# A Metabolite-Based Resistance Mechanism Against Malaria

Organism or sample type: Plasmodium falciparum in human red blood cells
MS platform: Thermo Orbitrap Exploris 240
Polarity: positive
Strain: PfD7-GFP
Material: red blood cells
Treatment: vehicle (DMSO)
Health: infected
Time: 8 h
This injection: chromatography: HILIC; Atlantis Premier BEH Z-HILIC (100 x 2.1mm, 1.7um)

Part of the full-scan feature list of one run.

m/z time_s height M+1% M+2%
347.123 135 1.9e5 18 -
61.048 135 1.7e5 - -
348.107 135 6.4e4 - -
118.086 136 1.8e5 - -
328.232 136 6.1e4 - -
353.143 136 5.8e4 - -
136.062 138 3.3e5 - -
184.985 138 3.2e5 - -
139.050 138 1.7e5 12 -
194.117 138 1.6e5 - -
331.161 138 1.6e5 19 -
139.050 139 2.9e5 7 -
102.127 139 1.4e5 - -
375.321 139 7.0e4 34 -
118.122 140 3.4e5 - -
377.145 140 1.8e5 18 -
259.201 140 6.2e4 - -
81.017 141 2.9e5 - -
85.076 144 6.9e4 - -
184.985 145 3.1e5 - -
111.091 145 2.2e5 - -
83.060 146 2.8e5 - -
208.133 146 6.0e4 - -
81.017 147 2.5e5 - -
200.085 148 1.2e5 - -
181.083 149 2.8e5 - -
172.133 150 2.3e5 - -
268.104 150 1.5e5 - -
616.208 151 1.8e5 - -
190.089 151 1.4e5 14 -
182.103 151 4.2e5 - -
184.985 151 3.4e5 - -
680.479 151 1.3e5 - -
99.091 151 7.3e4 - -
123.055 152 2.0e5 - -
336.132 152 1.0e5 - -
137.053 152 6.5e4 - -
195.099 153 1.6e5 - -
137.987 153 6.5e4 - -
750.219 154 1.1e5 - -
254.159 154 7.8e4 - -
170.081 155 5.2e5 - -
311.040 155 8.3e4 - -
258.953 155 8.1e4 - -
231.084 155 7.8e4 - -
360.362 155 7.6e4 - -
663.452 155 6.8e4 - -
195.122 156 4.0e5 - -
209.102 156 1.8e5 10 -
277.104 156 6.2e4 - -
114.066 157 2.7e5 - -
76.039 157 2.7e5 - -
132.102 157 2.3e5 - -
681.482 158 6.1e4 - -
307.122 159 1.5e5 17 -
274.081 159 9.0e4 - -
465.042 159 7.8e4 - -
137.052 160 8.4e4 - -
137.054 160 7.1e4 - -
160.024 160 6.3e4 - -
279.997 161 7.8e4 - -
251.139 161 7.6e4 - -
276.101 162 1.9e5 - -
158.154 162 1.2e5 - -
375.009 162 8.1e4 - -
118.061 162 6.8e4 - -
137.038 162 6.4e4 - -
132.102 164 2.3e5 - -
337.132 164 1.5e5 20 -
124.039 164 1.8e5 - -
94.065 164 1.3e5 - -
168.065 165 2.6e5 - -
181.083 166 4.5e5 - -
83.060 166 2.6e5 7 -
226.100 166 1.4e5 - -
123.055 167 1.9e5 - -
166.072 168 8.5e4 - -
172.133 170 2.1e5 - -
168.065 171 3.0e5 - -
132.102 171 2.2e5 - -
163.123 171 9.8e4 - -
676.207 172 7.4e4 - -
690.108 173 7.1e4 44 35
167.092 174 1.2e5 - -
744.163 174 7.2e4 - -
669.178 174 6.2e4 38 -
184.985 175 3.5e5 - -
111.091 175 2.4e5 - -
652.148 175 7.3e4 - -
653.140 175 6.6e4 - -
616.208 176 1.1e5 - -
729.192 176 1.1e5 26 -
88.075 176 1.7e5 - -
396.223 176 5.8e4 - -
228.195 177 2.5e5 - -
200.085 177 1.4e5 - -
195.122 178 5.0e5 - -
728.189 178 2.4e5 - -
212.149 178 7.7e4 - -
651.144 179 1.9e5 - -
616.208 180 9.5e4 - -
684.163 181 2.4e5 - -
85.076 181 1.0e5 - -
104.070 183 8.0e4 - -
248.141 184 6.1e4 - -
706.218 185 9.9e4 - -
707.239 185 9.6e4 - -
862.312 185 7.9e4 51 -
269.126 185 7.1e4 17 -
660.213 185 6.2e4 43 -
305.197 186 6.4e4 - -
61.048 187 1.7e5 - -
700.137 187 1.3e5 44 -
685.166 187 9.8e4 25 -
285.099 187 6.9e4 - -
184.985 188 3.3e5 - -
276.180 188 1.2e5 - -
76.039 190 2.9e5 - -
194.117 190 1.5e5 - -
73.076 192 1.1e5 - -
114.066 193 5.1e5 - -
132.102 195 2.0e5 - -
114.066 199 5.4e5 - -
60.081 199 2.1e5 - -
374.301 200 7.8e4 - -
332.226 201 6.0e4 - -
84.081 201 1.9e5 - -
331.222 203 4.1e5 - -
375.321 203 8.7e4 - -
708.510 207 7.1e4 - -
190.107 208 3.8e5 10 -
148.114 209 2.7e5 - -
83.060 209 2.5e5 - -
564.284 209 6.9e4 24 -
84.081 210 2.0e5 - -
171.149 212 2.3e5 - -
231.170 213 2.3e5 - -
148.114 214 4.0e5 - -
106.113 214 9.5e4 - -
104.092 216 1.2e5 - -
104.119 216 7.6e4 - -
147.117 218 1.0e5 - -
60.081 218 6.0e4 - -
184.985 220 3.9e5 - -
105.104 222 3.2e5 9 -
207.206 222 7.0e4 - -
148.114 223 4.0e5 7 -
148.114 226 3.7e5 - -
130.097 226 8.7e4 - -
104.111 227 1.8e5 - -
104.101 228 9.7e4 - -
104.113 228 5.9e4 - -
83.060 229 2.6e5 - -
104.094 229 7.3e4 - -
214.143 233 8.9e4 - -
194.117 238 1.4e5 - -
162.137 239 7.8e4 - -
160.128 240 1.1e5 - -
83.060 241 2.5e5 - -
161.130 242 6.7e4 - -
101.059 243 2.1e5 7 -
160.136 245 2.5e5 - -
160.138 245 1.2e5 - -
168.065 246 1.9e5 - -
180.102 248 1.3e5 12 -
160.137 248 1.0e5 - -
287.154 249 7.1e4 - -
195.122 250 3.9e5 - -
137.046 250 3.8e5 - -
269.088 250 2.9e5 13 -
76.039 250 2.9e5 - -
273.138 250 1.4e5 - -
118.086 251 2.9e5 6 -
127.072 251 1.0e5 - -
313.125 251 6.2e4 - -
76.076 252 3.9e5 4 -
651.144 252 2.7e5 44 34
168.065 252 2.7e5 - -
374.301 252 2.6e5 23 -
172.133 252 2.5e5 - -
201.975 252 2.3e5 6 37
144.982 252 1.6e5 - -
170.117 252 1.5e5 13 -
307.043 252 1.1e5 14 -
228.098 252 6.0e4 - -
375.321 253 2.5e5 21 -
194.117 253 1.7e5 - -
291.070 253 1.1e5 12 -
146.980 253 8.4e4 - -
186.149 254 1.7e5 16 -
112.050 254 1.3e5 - -
393.338 254 1.1e5 29 -
150.055 254 8.2e4 - -
259.123 255 6.4e4 - -
74.071 256 6.1e4 - -
134.081 259 6.7e4 - -
184.985 263 3.7e5 - -
97.076 270 8.8e4 - -
194.117 271 1.7e5 - -
111.091 273 2.3e5 - -
